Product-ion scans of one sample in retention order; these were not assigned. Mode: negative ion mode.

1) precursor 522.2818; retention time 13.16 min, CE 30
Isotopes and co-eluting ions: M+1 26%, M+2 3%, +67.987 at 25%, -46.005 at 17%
98.025 5
100.004 9
177.028 9
195.040 40
225.050 100

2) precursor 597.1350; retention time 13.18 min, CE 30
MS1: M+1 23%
103.041 30
157.075 11
265.029 14
267.027 13
287.032 24
307.040 21
431.090 27
451.097 77
471.104 100
597.137 39

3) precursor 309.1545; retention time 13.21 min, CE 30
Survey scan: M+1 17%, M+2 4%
148.053 82
179.018 9
180.043 100
309.154 24

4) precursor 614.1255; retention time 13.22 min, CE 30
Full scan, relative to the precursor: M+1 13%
61.989 100

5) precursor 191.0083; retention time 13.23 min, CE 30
56.996 6
87.926 6
102.949 100
146.939 28

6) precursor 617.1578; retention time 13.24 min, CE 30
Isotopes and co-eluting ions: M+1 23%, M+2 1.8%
67.932 100
86.909 12
96.931 11
193.151 12
285.129 13
451.118 20
491.128 19
503.250 22
559.785 13
617.159 63

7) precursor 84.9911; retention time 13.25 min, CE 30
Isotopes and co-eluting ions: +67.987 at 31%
53.525 69
70.472 100

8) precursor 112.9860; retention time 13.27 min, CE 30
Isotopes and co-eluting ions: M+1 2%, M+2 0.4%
51.276 94
54.344 89
79.341 100
89.695 93
97.913 96
98.089 95
108.294 92

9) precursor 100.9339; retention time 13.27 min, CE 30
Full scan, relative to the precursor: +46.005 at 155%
56.469 94
63.049 91
79.522 100
80.191 99
85.522 90

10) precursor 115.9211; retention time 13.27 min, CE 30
52.647 92
56.783 75
61.010 87
87.111 78
88.157 91
96.413 100

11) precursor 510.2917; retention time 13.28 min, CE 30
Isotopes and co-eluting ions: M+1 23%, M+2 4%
79.958 1
106.981 1
124.008 1
283.267 1
360.223 19
361.227 2
510.291 100

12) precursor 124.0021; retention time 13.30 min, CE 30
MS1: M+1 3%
50.767 95
51.778 95
72.445 100
76.158 93
104.027 86

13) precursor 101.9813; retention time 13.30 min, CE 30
56.976 90
62.083 100
85.969 88
100.048 95

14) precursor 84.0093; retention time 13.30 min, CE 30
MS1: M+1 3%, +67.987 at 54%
59.720 100
67.301 86

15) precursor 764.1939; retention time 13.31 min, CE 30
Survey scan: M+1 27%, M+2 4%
84.009 100
559.119 9
579.124 8

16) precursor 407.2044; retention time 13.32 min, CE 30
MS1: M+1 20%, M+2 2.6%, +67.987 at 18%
112.986 97
271.229 100
339.216 89
340.221 5

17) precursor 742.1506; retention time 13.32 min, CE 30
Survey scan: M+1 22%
61.989 100

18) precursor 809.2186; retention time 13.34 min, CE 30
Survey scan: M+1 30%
59.914 16
65.891 18
78.959 32
124.119 16
443.980 24
623.152 31
771.909 24
809.219 100

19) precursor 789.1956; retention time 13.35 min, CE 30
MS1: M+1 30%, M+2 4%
103.875 13
463.075 13
563.119 19
583.128 17
603.125 39
623.126 100
643.141 64
680.604 15
772.054 14
789.193 68

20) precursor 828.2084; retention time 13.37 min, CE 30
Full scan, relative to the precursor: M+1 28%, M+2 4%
68.092 31
68.096 25
84.009 100
276.292 13
312.983 10
438.907 10
451.328 10
603.112 11
623.127 14
772.747 12

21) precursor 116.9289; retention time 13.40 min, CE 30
52.560 24
67.944 100
67.948 45
73.838 26
88.491 23
97.437 63

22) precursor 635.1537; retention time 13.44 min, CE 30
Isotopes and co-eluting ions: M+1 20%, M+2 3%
74.977 33
81.087 27
84.009 100
128.162 32
197.111 32
246.884 33
513.165 35
568.250 32

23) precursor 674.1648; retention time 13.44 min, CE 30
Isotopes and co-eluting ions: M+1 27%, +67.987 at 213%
84.009 100

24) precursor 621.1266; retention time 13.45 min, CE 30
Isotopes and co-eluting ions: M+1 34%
51.621 11
97.442 100
147.769 10
223.628 21
306.942 12
401.381 12
496.485 13

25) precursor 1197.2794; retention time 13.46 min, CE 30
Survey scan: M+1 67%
193.183 59
698.595 57
772.680 100
1012.637 64

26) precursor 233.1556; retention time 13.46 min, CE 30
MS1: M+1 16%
67.969 1
233.155 100

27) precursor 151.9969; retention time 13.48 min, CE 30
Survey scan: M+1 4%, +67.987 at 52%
68.765 55
68.768 100
71.332 27
84.991 52
97.437 37
97.442 65
109.453 26
127.240 30

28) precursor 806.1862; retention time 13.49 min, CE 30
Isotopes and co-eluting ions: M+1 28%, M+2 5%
61.989 100

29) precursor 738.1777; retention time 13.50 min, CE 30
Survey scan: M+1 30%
57.976 5
84.009 100
279.235 15

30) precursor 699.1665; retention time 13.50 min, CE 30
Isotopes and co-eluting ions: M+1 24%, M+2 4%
84.009 100
96.998 36
343.655 39
354.095 37
509.703 44
582.371 42

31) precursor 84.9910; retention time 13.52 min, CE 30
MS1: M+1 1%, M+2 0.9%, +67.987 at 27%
63.524 81
70.469 100
78.573 92
80.175 81
80.921 70

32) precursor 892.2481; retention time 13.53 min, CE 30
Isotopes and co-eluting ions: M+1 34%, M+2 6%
84.009 100
449.537 4
635.308 5
647.128 5
667.133 4
687.142 11
707.144 6
772.754 5
861.128 4

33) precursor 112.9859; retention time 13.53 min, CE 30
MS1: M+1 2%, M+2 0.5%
50.229 18
51.112 17
52.087 16
68.076 100
68.080 35
69.470 16
71.913 20
97.441 55

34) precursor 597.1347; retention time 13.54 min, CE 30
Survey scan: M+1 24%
61.221 86
67.435 88
70.460 79
70.640 90
71.748 100
86.422 95
111.012 92
198.648 84
405.827 81

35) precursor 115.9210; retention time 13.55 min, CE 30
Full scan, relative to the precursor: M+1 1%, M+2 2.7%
52.692 22
55.652 20
68.442 100
97.438 46

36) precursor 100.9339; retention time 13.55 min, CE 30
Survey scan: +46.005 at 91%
50.275 14
67.850 100
73.381 12
83.276 10
97.438 50

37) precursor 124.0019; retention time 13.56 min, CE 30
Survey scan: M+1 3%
51.602 19
72.928 21
97.436 47
97.443 100

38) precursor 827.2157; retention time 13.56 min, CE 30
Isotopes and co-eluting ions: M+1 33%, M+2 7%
61.989 60
84.009 100
165.897 48
263.065 55
264.311 50
741.786 58
753.840 68
772.598 84

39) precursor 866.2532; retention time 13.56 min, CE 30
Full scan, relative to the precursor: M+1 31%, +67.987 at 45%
84.009 100
93.939 5
207.043 4
210.117 4
587.861 5
651.719 5
761.978 5

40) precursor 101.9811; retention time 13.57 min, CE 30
88.481 23
92.203 24
97.436 85
97.443 100

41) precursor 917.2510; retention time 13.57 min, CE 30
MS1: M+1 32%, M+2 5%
91.015 34
237.269 33
466.175 36
726.067 38
751.176 75
753.094 39
772.678 60
840.207 54
866.777 36
917.242 100

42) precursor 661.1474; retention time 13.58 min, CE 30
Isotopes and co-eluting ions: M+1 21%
72.998 26
84.120 25
300.906 24
449.077 33
468.426 29
661.145 100

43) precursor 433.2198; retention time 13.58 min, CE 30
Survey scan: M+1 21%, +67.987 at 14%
68.079 17
78.959 20
112.986 100
185.119 25
207.101 6
297.244 83
298.248 7
365.232 85
366.235 6

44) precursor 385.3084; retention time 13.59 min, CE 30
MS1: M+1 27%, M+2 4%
52.745 14
63.921 13
68.164 100
77.488 17
93.262 16
97.435 29
97.441 39
125.666 14
188.337 18

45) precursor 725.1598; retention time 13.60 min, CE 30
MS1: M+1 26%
111.028 15
207.102 40
319.228 24
333.037 15
433.069 20
493.086 18
599.133 26
681.803 17
705.157 23
725.162 100

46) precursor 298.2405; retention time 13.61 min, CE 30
56.996 6
88.041 55
145.983 8
185.119 71
186.122 100
226.218 63
280.237 12

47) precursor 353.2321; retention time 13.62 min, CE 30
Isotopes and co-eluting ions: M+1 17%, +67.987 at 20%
285.244 100
353.232 49

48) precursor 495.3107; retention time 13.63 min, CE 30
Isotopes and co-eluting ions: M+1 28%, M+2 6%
55.037 5
78.959 40
96.960 11
152.996 74
171.008 6
267.270 15
403.264 11
421.274 4
495.313 100

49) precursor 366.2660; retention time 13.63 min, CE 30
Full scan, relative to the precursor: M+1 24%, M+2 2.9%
56.996 23
97.970 15
124.002 23
141.960 20
145.984 18
185.119 14
185.951 33
186.122 13
213.972 15
298.247 100

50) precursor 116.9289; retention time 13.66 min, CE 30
66.044 11
67.942 100
96.070 14
112.067 11

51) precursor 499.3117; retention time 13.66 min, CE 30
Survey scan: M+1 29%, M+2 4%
60.053 1
67.938 7
77.098 1
96.960 3
172.053 1
499.311 100

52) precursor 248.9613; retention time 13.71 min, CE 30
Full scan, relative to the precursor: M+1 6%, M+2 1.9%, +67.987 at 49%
70.957 4
74.962 4
112.986 100
136.981 8
180.972 5
201.116 4

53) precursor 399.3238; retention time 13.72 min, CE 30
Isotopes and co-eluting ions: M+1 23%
67.879 100
67.884 67
72.919 19
120.943 18
149.062 31
153.170 20

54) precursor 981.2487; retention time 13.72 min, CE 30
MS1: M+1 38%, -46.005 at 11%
100.052 36
268.305 36
376.458 34
588.234 41
658.173 36
764.981 39
772.182 59
795.174 42
931.434 38
981.244 100

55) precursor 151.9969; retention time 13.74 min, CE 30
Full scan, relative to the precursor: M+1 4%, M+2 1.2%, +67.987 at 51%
55.142 23
60.258 23
68.852 65
71.687 24
80.278 23
84.991 100
89.139 22
97.437 30
97.442 27
112.985 25

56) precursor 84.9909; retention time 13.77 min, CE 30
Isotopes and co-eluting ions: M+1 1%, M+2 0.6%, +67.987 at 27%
51.622 62
70.468 100
80.466 72

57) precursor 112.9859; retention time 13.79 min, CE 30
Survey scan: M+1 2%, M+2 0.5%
54.451 87
105.276 100

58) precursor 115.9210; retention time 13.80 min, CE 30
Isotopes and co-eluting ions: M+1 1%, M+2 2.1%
59.887 98
93.094 100

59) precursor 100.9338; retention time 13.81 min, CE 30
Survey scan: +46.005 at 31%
56.407 84
79.373 89
83.504 100
91.016 88
96.627 94
97.441 95

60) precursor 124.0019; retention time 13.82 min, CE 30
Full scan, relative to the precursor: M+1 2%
50.733 92
53.377 90
61.406 88
70.981 85
71.155 78
93.138 91
104.874 100

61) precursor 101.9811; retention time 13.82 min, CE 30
52.431 75
68.392 87
70.231 100
72.258 77
82.818 90

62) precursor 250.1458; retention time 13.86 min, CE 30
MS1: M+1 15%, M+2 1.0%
250.092 1
250.102 1
250.145 100
250.199 1

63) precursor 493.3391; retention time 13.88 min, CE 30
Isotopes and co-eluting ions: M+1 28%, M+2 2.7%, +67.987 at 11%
60.946 3
96.960 34
101.024 5
212.123 4
381.037 4
493.338 100

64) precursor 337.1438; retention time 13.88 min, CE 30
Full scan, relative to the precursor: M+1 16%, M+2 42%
67.988 100
68.000 14
136.982 21
146.939 16
191.780 14
262.979 15

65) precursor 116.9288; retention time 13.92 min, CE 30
114.692 100

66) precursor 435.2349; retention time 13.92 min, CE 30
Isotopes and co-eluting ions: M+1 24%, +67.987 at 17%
112.986 79
299.260 100
300.263 6
367.247 76
368.249 6
387.208 4
418.239 4

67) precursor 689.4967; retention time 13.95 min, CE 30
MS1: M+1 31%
255.233 6
299.260 100
300.263 9
367.247 50
368.251 5
621.508 17

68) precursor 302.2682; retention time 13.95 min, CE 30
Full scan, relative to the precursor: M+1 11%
142.132 1
284.258 1
300.254 1
302.269 100

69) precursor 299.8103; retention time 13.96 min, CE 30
141.129 100
253.254 60
281.249 79
297.244 35

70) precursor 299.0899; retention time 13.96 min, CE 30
141.129 99
253.254 65
281.249 100
297.244 42

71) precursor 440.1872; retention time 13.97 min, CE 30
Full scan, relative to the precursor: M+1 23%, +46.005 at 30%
99.926 7
116.929 13
117.929 9
285.047 8
384.201 38
396.199 48
440.189 100

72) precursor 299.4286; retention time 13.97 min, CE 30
141.129 100
253.254 64
281.249 86
297.245 47

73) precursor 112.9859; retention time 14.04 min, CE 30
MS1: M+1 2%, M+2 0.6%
55.805 19
59.477 17
68.318 100
97.438 60
107.977 20
111.038 17

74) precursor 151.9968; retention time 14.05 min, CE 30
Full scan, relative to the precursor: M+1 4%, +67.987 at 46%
51.680 35
67.745 37
70.474 61
82.032 34
83.698 34
84.991 100
90.662 34
93.583 32
100.244 38
140.623 32

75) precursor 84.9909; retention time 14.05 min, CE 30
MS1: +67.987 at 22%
52.476 91
57.963 87
81.768 100

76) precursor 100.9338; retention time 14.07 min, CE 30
54.326 85
56.082 100
60.028 94

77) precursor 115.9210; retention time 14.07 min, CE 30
54.725 94
60.103 81
69.302 91
69.711 87
82.534 99
93.443 100
112.072 94

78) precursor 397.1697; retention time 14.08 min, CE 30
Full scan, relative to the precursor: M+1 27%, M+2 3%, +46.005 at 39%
99.926 18
100.934 4
115.921 15
116.929 47
379.159 4
393.135 3
397.169 100

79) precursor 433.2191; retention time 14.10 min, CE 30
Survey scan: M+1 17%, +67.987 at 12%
56.996 5
78.959 57
112.986 100
265.159 7
297.244 63
319.226 13
365.231 41
389.156 8

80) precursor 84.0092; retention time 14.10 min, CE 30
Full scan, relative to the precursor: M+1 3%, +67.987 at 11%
65.242 25
65.999 30
67.916 26
68.754 100
75.838 23
84.009 48

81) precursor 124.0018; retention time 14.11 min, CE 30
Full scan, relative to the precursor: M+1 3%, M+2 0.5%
50.082 36
50.420 35
54.431 32
57.038 36
57.733 35
68.418 98
68.422 81
84.009 35
97.441 100
116.019 38

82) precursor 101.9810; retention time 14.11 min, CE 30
51.519 98
63.440 100
73.151 92
75.060 83
76.570 84
80.107 86
83.709 85
91.581 84
97.439 91

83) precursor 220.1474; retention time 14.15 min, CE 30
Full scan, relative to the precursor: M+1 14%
84.987 1
84.991 4
112.986 1
205.124 9
220.147 100

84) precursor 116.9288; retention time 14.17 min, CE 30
50.630 100
81.744 86
93.361 88
95.734 86
95.759 91
98.097 93
101.119 84

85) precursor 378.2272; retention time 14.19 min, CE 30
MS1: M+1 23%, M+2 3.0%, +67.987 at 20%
121.030 5
211.208 14
225.223 100
265.216 38
293.213 7
305.178 11
309.207 13
311.169 16
311.221 66
355.211 63

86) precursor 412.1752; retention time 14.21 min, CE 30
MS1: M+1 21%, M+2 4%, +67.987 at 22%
121.030 37
124.884 5
278.088 6
302.213 5
305.177 28
345.169 88
346.173 7
363.182 6
389.159 100
390.163 11

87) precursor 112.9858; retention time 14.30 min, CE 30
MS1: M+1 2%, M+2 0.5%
76.275 100
82.525 81
106.903 93

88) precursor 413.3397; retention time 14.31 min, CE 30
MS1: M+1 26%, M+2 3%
68.037 100
111.949 14
138.906 14
157.885 16
367.336 26
413.335 15

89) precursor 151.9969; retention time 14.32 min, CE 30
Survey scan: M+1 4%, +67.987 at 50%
51.715 40
84.575 42
84.991 100
94.127 45
116.615 51
149.038 39

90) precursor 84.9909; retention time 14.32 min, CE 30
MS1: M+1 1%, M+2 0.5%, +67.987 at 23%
61.521 100
62.458 91
80.521 97

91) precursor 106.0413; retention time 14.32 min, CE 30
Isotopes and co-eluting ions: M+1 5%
101.179 100

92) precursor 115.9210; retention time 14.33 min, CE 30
83.610 84
88.263 100
102.187 86

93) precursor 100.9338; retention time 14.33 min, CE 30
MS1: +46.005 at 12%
51.202 87
52.168 100
64.818 75

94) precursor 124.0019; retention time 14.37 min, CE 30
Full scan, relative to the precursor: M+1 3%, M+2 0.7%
53.037 79
56.954 87
59.039 83
74.023 88
75.019 94
80.993 85
99.026 100
102.863 88
108.035 98
115.892 80

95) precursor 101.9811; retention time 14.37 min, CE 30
57.953 93
62.087 100
78.397 96
84.649 100

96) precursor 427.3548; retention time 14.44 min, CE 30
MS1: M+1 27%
81.998 72
90.880 71
157.071 100
232.258 70
240.301 73
254.886 70
427.351 91

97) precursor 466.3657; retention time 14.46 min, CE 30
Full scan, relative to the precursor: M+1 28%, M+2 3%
76.966 4
84.009 100
96.960 23
381.348 8

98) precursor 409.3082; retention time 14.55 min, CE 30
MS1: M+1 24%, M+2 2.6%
84.009 100
89.000 8
94.868 8
212.152 7

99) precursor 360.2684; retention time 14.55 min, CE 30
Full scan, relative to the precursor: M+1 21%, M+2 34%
59.977 100
119.948 85
127.918 85
214.927 92

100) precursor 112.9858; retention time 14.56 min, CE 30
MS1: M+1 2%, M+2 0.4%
51.220 70
52.165 73
64.959 66
75.303 66
79.969 72
108.086 100

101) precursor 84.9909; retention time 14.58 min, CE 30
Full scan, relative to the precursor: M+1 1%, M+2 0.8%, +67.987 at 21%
65.739 19
68.393 100
72.136 19
72.373 18
78.416 23

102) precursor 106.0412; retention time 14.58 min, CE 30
53.222 14
67.976 100
90.143 11
97.438 42
101.953 15

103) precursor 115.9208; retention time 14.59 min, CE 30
67.717 81
69.072 82
89.829 75
111.530 100

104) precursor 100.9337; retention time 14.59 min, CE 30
52.047 77
57.071 77
68.002 73
68.041 100
71.060 75
78.079 74
82.933 88
83.964 69
87.870 80
93.125 80

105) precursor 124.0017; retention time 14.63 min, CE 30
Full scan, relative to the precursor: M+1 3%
71.338 90
82.339 88
87.835 100

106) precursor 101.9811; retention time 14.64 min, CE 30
66.857 100

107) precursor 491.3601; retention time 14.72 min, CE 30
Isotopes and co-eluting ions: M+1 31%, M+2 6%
67.954 100
102.907 14
261.999 14
381.102 16
391.072 14

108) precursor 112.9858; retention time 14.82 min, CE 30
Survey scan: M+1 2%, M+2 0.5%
60.904 98
85.553 100

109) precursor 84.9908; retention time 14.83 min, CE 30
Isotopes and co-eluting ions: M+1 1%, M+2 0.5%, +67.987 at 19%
83.761 100

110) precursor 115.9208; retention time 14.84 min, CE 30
50.083 13
62.050 12
67.974 100
87.843 16
97.441 35
98.277 12
100.611 15

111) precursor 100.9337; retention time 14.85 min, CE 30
56.314 97
61.444 88
65.881 100

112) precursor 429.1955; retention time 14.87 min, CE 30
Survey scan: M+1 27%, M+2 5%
100.934 7
115.921 100
172.955 11
362.239 8
429.195 51

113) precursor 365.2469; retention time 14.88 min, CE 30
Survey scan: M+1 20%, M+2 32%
232.837 100
313.133 95
359.979 100

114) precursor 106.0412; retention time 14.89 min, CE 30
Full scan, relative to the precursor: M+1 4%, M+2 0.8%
55.061 63
58.089 60
69.899 100
84.303 53
97.442 76
98.262 55

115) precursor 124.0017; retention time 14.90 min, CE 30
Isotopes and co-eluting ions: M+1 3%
52.163 80
56.482 94
70.635 88
112.216 100
117.858 90

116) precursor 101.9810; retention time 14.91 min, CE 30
65.127 79
69.494 88
96.476 91
97.439 100

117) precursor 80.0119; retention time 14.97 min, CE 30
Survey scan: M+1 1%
50.293 81
52.368 100
78.405 88

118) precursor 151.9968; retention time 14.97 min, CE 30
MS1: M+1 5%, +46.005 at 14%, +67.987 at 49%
51.763 56
56.750 54
61.114 57
70.634 87
84.751 57
84.991 100
87.571 56
96.369 62
99.536 56
129.032 59

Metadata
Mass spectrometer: Thermo Scientific Q Exactive Plus
MassIVE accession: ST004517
